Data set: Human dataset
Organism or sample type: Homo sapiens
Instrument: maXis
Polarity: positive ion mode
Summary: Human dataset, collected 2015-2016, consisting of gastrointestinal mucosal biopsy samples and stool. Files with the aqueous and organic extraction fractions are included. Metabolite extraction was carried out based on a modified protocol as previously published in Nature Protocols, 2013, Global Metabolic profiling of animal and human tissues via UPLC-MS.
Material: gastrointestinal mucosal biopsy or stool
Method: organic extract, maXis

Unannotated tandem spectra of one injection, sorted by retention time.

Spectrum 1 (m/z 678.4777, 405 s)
{"productMz": [121.066,133.085,165.089,177.112,184.074,191.107,209.117,247.206,248.208,291.231,292.232,535.308,661.445,678.476], "y": [30.9,60.0,41.4,45.4,68.0,22.7,20.9,100.0,50.3,97.9,39.1,21.9,25.8,21.0]}

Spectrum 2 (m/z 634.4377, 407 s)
{"productMz": [121.060,133.083,147.080,165.086,177.107,184.069,221.134,247.199,248.202,273.212,291.224,292.226,617.412,634.431], "y": [25.0,62.5,20.8,43.5,34.7,72.7,18.6,100.0,20.8,25.8,79.3,19.1,33.0,30.1]}

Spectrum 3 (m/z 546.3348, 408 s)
{"productMz": [104.104,133.081,146.977,165.084,247.198,291.222,341.293,487.263,488.265,489.265,506.343,546.333], "y": [31.4,4.9,22.4,4.7,9.1,6.7,20.7,100.0,28.0,7.0,4.4,16.0]}

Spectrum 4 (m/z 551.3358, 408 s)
{"productMz": [98.982,104.104,155.006,173.017,184.067,199.085,281.996,293.273,367.308,368.312,380.302,465.228,506.342,551.336], "y": [1.7,3.6,2.2,1.6,7.1,3.0,1.5,1.9,13.3,1.9,2.0,2.6,3.5,100.0]}

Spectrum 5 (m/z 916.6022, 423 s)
{"productMz": [155.011,184.075,294.315,295.320,312.326,313.325,423.284,448.319,449.312,466.327,467.332,468.337], "y": [6.8,9.5,19.1,5.2,13.9,4.5,8.5,10.3,7.3,100.0,21.3,5.3]}

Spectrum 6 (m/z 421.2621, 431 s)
{"productMz": [58.995,95.084,102.120,112.998,133.062,155.008,161.003,169.023,184.949,201.024,217.119,296.065,419.178,419.268], "y": [8.2,16.4,8.4,75.5,17.2,13.4,8.4,100.0,14.8,8.2,8.2,8.2,9.8,67.2]}

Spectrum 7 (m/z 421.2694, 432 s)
{"productMz": [113.000,121.103,155.011,169.025,170.031,185.013,234.980,237.081,313.202,323.263,339.217,349.002,357.234,419.276], "y": [45.9,6.9,23.4,100.0,11.1,7.9,7.0,6.8,9.2,7.3,9.4,6.6,6.6,44.5]}

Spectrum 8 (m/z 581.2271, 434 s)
{"productMz": [147.111,179.102,193.114,217.153,219.166,260.157,313.111,346.168,393.073,465.227,466.224,525.163,526.167,581.226], "y": [13.3,14.4,17.5,17.8,16.5,34.5,13.1,31.4,74.7,34.4,13.0,30.9,15.5,100.0]}

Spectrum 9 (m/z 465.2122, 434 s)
{"productMz": [155.001,161.087,202.997,294.299,309.105,312.311,331.112,353.091,379.137,409.151,410.153,463.184,463.274,465.212], "y": [2.1,2.1,2.4,8.0,6.2,2.6,1.7,2.6,1.6,21.5,4.9,2.7,4.4,100.0]}

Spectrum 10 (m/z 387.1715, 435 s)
{"productMz": [101.054,105.068,119.079,175.006,176.010,227.033,231.065,248.997,275.050,287.208,325.021,331.108,332.121,362.218], "y": [9.1,16.4,21.0,100.0,8.1,8.2,36.7,10.5,15.4,8.7,8.2,40.5,8.2,8.6]}

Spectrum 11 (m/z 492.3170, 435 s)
{"productMz": [155.003,155.031,173.013,184.062,320.313,321.316,338.321,339.326,340.321,388.176,418.283,419.286,474.306,492.315], "y": [15.6,5.7,4.4,7.3,100.0,37.9,41.3,6.3,4.5,5.1,11.0,5.6,9.5,15.3]}

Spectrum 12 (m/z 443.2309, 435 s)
{"productMz": [175.006,176.010,231.066,275.052,331.112,332.117,387.172], "y": [62.5,6.5,22.5,13.0,100.0,6.3,15.2]}

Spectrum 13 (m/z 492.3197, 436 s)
{"productMz": [150.936,155.001,184.063,320.315,321.320,322.320,331.110,338.323,339.329,373.206,418.285,473.344,474.307,492.319], "y": [5.6,10.5,8.6,100.0,22.4,8.0,4.8,40.3,8.9,5.4,8.8,4.6,6.9,17.3]}

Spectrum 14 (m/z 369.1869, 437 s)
{"productMz": [103.049,107.081,119.080,120.083,133.058,135.076,159.109], "y": [5.1,15.8,100.0,6.1,14.6,9.9,4.7]}

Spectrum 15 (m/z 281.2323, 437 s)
{"productMz": [93.032,95.081,97.071,121.025,135.112,140.990,149.016,149.127,150.022,150.938,163.144,177.163,182.996,186.919], "y": [10.7,17.0,11.2,19.1,11.2,10.4,100.0,10.4,18.2,14.8,10.7,11.6,11.4,12.3]}

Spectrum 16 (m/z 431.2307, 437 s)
{"productMz": [98.984,112.994,115.054,119.078,142.045,169.017,170.966,227.068,231.072,245.078,251.121,321.223,391.171,431.227], "y": [38.2,52.3,45.3,39.2,32.1,45.8,32.1,33.5,38.2,34.4,36.3,32.1,58.0,100.0]}

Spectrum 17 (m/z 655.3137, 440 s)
{"productMz": [119.084,181.025,184.075,227.048,283.107,313.120,314.131,369.181,487.128,543.189,544.195,599.252,600.254,655.314], "y": [29.2,30.1,41.6,25.5,43.9,87.6,24.7,65.5,24.3,98.3,32.3,100.0,46.3,30.2]}

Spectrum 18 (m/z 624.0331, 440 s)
{"productMz": [477.988,540.004,558.016,622.028], "y": [5.6,14.4,5.1,100.0]}

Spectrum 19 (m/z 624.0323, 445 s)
{"productMz": [477.987,540.005,558.017,622.028], "y": [6.0,15.1,5.1,100.0]}

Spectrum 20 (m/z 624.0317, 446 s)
{"productMz": [393.969,475.993,477.989,540.005,558.015,622.028], "y": [4.5,4.3,5.6,15.0,4.4,100.0]}

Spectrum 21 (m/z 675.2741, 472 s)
{"productMz": [98.983,181.046,184.071,229.169,294.316,309.119,323.252,349.165,407.158,420.033,453.186,478.335,545.223,675.274], "y": [3.9,4.3,37.8,4.2,4.5,4.2,4.4,5.6,4.0,4.0,4.1,5.9,4.0,100.0]}

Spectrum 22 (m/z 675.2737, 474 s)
{"productMz": [125.000,135.076,184.071,193.079,244.055,259.166,289.289,331.123,335.135,419.256,467.797,491.196,617.412,675.272], "y": [9.8,8.9,100.0,8.5,9.2,10.2,8.3,8.8,8.4,9.0,10.2,8.4,8.4,43.3]}

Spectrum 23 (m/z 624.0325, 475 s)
{"productMz": [477.987,540.004,558.015,622.028], "y": [5.8,12.8,4.9,100.0]}

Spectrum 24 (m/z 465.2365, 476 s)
{"productMz": [109.061,130.006,139.078,149.132,267.170,294.314,298.091,309.120,312.332,353.109,397.282,409.177,463.299,465.238], "y": [9.9,10.5,10.5,10.5,9.5,30.5,9.6,11.0,11.8,12.7,9.5,16.1,14.7,100.0]}

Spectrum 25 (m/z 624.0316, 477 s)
{"productMz": [393.970,475.992,477.987,540.005,558.017,622.029], "y": [4.3,4.0,5.0,14.3,4.1,100.0]}

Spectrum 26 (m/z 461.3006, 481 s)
{"productMz": [105.116,113.000,133.027,153.992,169.026,208.078,217.161,223.053,224.917,240.102,265.103,312.174,375.808,461.298], "y": [14.1,73.0,15.3,13.7,100.0,13.1,14.1,16.3,13.3,14.7,17.1,13.3,16.5,23.2]}

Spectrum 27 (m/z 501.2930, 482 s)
{"productMz": [119.082,134.982,152.069,176.979,182.084,228.093,308.172,322.999,361.272,367.323,402.895,407.310,483.291,501.297], "y": [14.4,50.8,17.2,15.3,14.9,15.1,16.0,15.1,15.8,71.1,14.2,18.1,18.7,100.0]}

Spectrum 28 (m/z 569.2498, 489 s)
{"productMz": [106.054,107.100,158.997,171.102,249.117,265.158,309.185,344.232,365.244,418.267,421.013,500.016,518.610,569.248], "y": [9.6,11.0,8.9,10.6,10.6,12.3,8.9,10.0,16.2,9.2,8.9,9.6,9.4,100.0]}

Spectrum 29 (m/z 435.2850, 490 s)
{"productMz": [109.104,113.000,139.004,163.114,169.024,180.035,205.073,224.121,225.095,282.109,294.148,325.185,433.246,433.287], "y": [15.0,100.0,24.0,15.6,99.0,13.7,13.7,15.6,19.2,14.4,13.7,14.8,18.5,17.3]}

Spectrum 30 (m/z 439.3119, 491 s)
{"productMz": [65.048,110.101,112.999,129.969,137.135,138.007,164.981,166.999,169.025,174.135,175.112,220.966,266.280,355.044], "y": [9.9,9.9,100.0,9.5,9.9,9.5,9.6,14.2,24.8,9.5,10.7,12.3,16.2,10.7]}

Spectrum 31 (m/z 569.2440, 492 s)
{"productMz": [215.069,253.118,281.183,309.181,310.185,365.242,366.246,384.185,421.308,422.312,494.255,522.328,551.319,569.245], "y": [28.4,26.5,24.3,55.5,23.8,100.0,49.2,21.6,24.5,15.7,19.1,14.9,21.9,19.3]}

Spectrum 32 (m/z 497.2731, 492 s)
{"productMz": [45.072,112.996,125.000,184.069,190.929,194.131,197.005,367.326,403.278,441.211,442.210,478.317,495.271,497.271], "y": [9.7,12.3,16.8,41.1,9.6,10.7,10.0,9.7,11.8,46.6,15.8,14.4,12.0,100.0]}

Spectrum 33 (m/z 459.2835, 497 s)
{"productMz": [113.000,113.062,134.983,169.028,181.066,191.005,278.870,336.965,365.301,366.299,367.314,427.255,457.347,459.283], "y": [20.0,13.6,19.1,18.8,11.4,42.8,12.1,12.1,25.4,19.3,17.7,15.0,14.0,100.0]}

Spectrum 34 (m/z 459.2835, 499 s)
{"productMz": [95.085,134.981,165.095,169.033,171.029,191.007,223.044,234.082,365.300,367.315,398.180,427.255,457.343,459.282], "y": [8.9,45.2,8.5,9.0,9.2,62.2,10.2,8.2,14.7,33.8,9.5,11.5,14.2,100.0]}

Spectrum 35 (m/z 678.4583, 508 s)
{"productMz": [184.070,185.073,321.234,351.247,379.272,675.272,676.278,678.450], "y": [100.0,5.1,4.3,9.0,12.6,9.1,12.4,12.7]}

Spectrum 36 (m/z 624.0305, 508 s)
{"productMz": [475.991,477.986,540.001,558.011,622.025], "y": [4.3,5.8,12.6,4.6,100.0]}

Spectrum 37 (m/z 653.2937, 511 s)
{"productMz": [147.117,181.026,227.046,230.064,313.117,314.119,337.305,338.309,367.163,369.179,370.181,597.229,598.236,653.294], "y": [24.9,45.5,24.6,17.0,77.7,20.8,54.0,17.6,37.7,86.4,18.0,44.5,20.2,100.0]}

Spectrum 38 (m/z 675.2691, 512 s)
{"productMz": [184.070,185.073,210.112,367.187,375.104,383.252,407.153,408.300,409.165,410.174,471.119,645.251,673.156,675.269], "y": [15.3,5.4,3.3,8.0,4.0,3.6,4.5,3.6,13.0,4.8,6.0,3.9,3.3,100.0]}

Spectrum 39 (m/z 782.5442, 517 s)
{"productMz": [146.978,184.068,239.228,265.246,481.256,577.501,578.505,579.505,599.484,600.486,601.487,723.472,724.475,782.544], "y": [100.0,58.3,4.5,6.5,11.4,37.1,18.1,4.1,66.6,22.7,7.1,43.3,30.4,85.6]}

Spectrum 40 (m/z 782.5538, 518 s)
{"productMz": [146.979,184.071,467.248,481.256,577.508,578.511,579.515,599.489,600.495,601.493,723.480,724.483,725.489,782.552], "y": [100.0,89.5,9.7,13.9,33.9,13.1,5.3,73.9,24.6,8.7,65.0,24.9,6.3,69.1]}

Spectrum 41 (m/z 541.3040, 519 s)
{"productMz": [91.056,126.098,137.060,277.215,313.195,321.200,325.171,339.214,361.041,369.180,370.168,479.316,485.243,486.245], "y": [12.8,11.6,11.4,12.5,14.8,15.9,49.4,20.5,11.9,22.8,16.1,15.8,100.0,15.6]}

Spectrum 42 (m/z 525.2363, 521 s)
{"productMz": [159.137,177.135,184.073,219.061,239.942,265.981,270.159,314.013,341.303,391.162,485.285,522.337,523.349,525.236], "y": [3.2,3.8,12.0,3.7,3.1,3.2,3.2,3.2,4.4,10.5,4.3,3.7,3.6,100.0]}

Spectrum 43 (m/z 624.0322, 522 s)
{"productMz": [393.970,477.988,540.006,558.016,622.028], "y": [4.2,5.2,13.4,5.2,100.0]}

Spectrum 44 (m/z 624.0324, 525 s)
{"productMz": [475.991,477.988,540.004,558.017,622.029], "y": [4.4,5.6,12.7,4.9,100.0]}

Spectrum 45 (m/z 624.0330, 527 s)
{"productMz": [477.988,540.005,558.014,622.028], "y": [5.3,14.6,5.8,100.0]}

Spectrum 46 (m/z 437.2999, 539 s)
{"productMz": [92.023,105.937,113.000,114.004,139.971,141.957,152.005,154.014,169.026,173.011,188.014,199.026,266.289,323.031], "y": [8.8,10.3,67.9,8.3,9.0,23.7,8.8,11.0,100.0,8.5,17.3,12.2,12.9,8.3]}

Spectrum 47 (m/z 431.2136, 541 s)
{"productMz": [98.984,114.965,135.927,159.013,163.016,185.018,197.075,203.012,212.052,281.189,340.818,375.151,429.339,431.213], "y": [12.7,12.2,11.3,14.7,11.3,11.6,14.0,12.4,11.5,16.4,11.3,15.5,19.3,100.0]}

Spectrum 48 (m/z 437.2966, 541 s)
{"productMz": [112.998,114.002,139.964,141.956,159.968,169.024,170.003,170.997,173.011,185.010,202.021,313.162,331.174,435.250], "y": [100.0,12.3,14.0,29.4,17.7,69.8,11.9,15.9,15.9,15.8,12.5,13.4,24.4,16.7]}

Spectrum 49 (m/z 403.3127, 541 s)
{"productMz": [98.984,115.964,117.959,129.069,146.051,162.975,170.986,171.138,173.017,177.983,189.055,235.215,370.788,403.315], "y": [6.6,10.7,8.4,6.1,5.9,7.5,5.9,16.4,5.7,6.1,7.8,5.8,7.9,100.0]}

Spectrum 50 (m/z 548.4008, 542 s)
{"productMz": [98.983,142.024,155.008,331.217,376.388,376.444,377.393,378.396,394.398,395.400,474.364,530.389,531.396,548.401], "y": [4.5,4.5,15.7,4.6,100.0,5.3,33.9,8.4,55.9,9.7,13.2,14.7,12.2,30.4]}

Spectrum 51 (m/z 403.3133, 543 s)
{"productMz": [104.952,115.964,117.960,133.958,172.001,177.030,179.075,180.979,190.972,192.007,193.017,204.053,360.212,403.312], "y": [8.3,10.4,11.7,8.0,7.3,6.9,6.9,11.7,10.8,7.5,7.1,8.0,7.6,100.0]}

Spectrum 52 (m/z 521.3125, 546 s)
{"productMz": [104.106,184.073,201.055,264.980,395.334,410.205,421.230,450.375,453.100,466.084,505.310,519.353,519.394,521.313], "y": [1.5,3.4,1.4,1.5,1.6,1.6,2.1,1.6,1.5,1.6,1.4,1.8,2.6,100.0]}

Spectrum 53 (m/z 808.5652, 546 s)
{"productMz": [146.979,184.069,185.073,467.242,603.528,604.527,625.501,626.506,627.514,629.462,749.491,750.507,808.563], "y": [42.7,100.0,6.8,4.2,11.9,5.2,21.4,8.0,5.3,4.3,18.3,7.4,22.1]}

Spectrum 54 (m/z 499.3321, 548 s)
{"productMz": [225.124,257.076,285.140,313.136,314.137,323.195,341.203,342.207,369.199,370.202,397.263,425.260,453.321,481.323], "y": [36.0,23.0,45.0,54.1,25.2,33.0,34.7,22.7,100.0,24.8,38.2,86.9,21.6,46.9]}

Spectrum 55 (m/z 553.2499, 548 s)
{"productMz": [105.109,120.088,151.152,163.016,206.080,253.074,257.958,271.122,305.002,331.211,420.192,424.315,504.351,553.250], "y": [5.3,9.9,5.7,5.3,5.6,7.3,5.6,6.1,5.7,6.2,6.9,6.2,7.9,100.0]}

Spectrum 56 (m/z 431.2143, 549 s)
{"productMz": [76.103,132.003,133.932,135.924,140.072,146.884,193.085,242.165,261.938,311.223,331.167,423.701,429.333,431.215], "y": [6.8,6.1,7.6,5.4,6.9,6.0,5.7,5.7,5.7,5.9,6.7,5.6,5.7,100.0]}

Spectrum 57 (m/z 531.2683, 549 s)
{"productMz": [119.084,135.081,178.092,271.931,285.190,312.157,331.109,366.172,387.242,463.107,473.357,478.330,529.317,529.400], "y": [100.0,17.2,19.1,16.4,16.4,17.2,17.4,17.2,17.4,21.1,20.8,20.6,17.9,18.6]}

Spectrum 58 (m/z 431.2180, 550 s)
{"productMz": [119.905,123.043,123.875,133.931,167.013,169.026,184.077,188.011,201.121,250.097,310.167,313.203,347.185,431.218], "y": [4.6,5.0,4.6,18.3,4.6,6.7,4.4,5.3,4.4,4.7,5.4,5.2,4.4,100.0]}

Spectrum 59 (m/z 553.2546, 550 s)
{"productMz": [112.046,124.999,147.121,159.027,184.080,234.045,241.036,321.283,331.250,390.083,419.175,427.822,551.300,553.257], "y": [10.2,10.4,9.9,10.4,13.8,10.9,11.0,14.0,15.3,10.2,10.2,10.1,14.6,100.0]}

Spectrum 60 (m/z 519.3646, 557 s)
{"productMz": [111.040,124.085,159.120,166.993,167.109,203.068,286.123,289.164,358.750,376.934,393.219,512.539,517.396,519.364], "y": [6.5,5.2,4.8,5.3,4.9,5.0,5.0,4.7,5.5,5.1,4.9,5.4,5.5,100.0]}
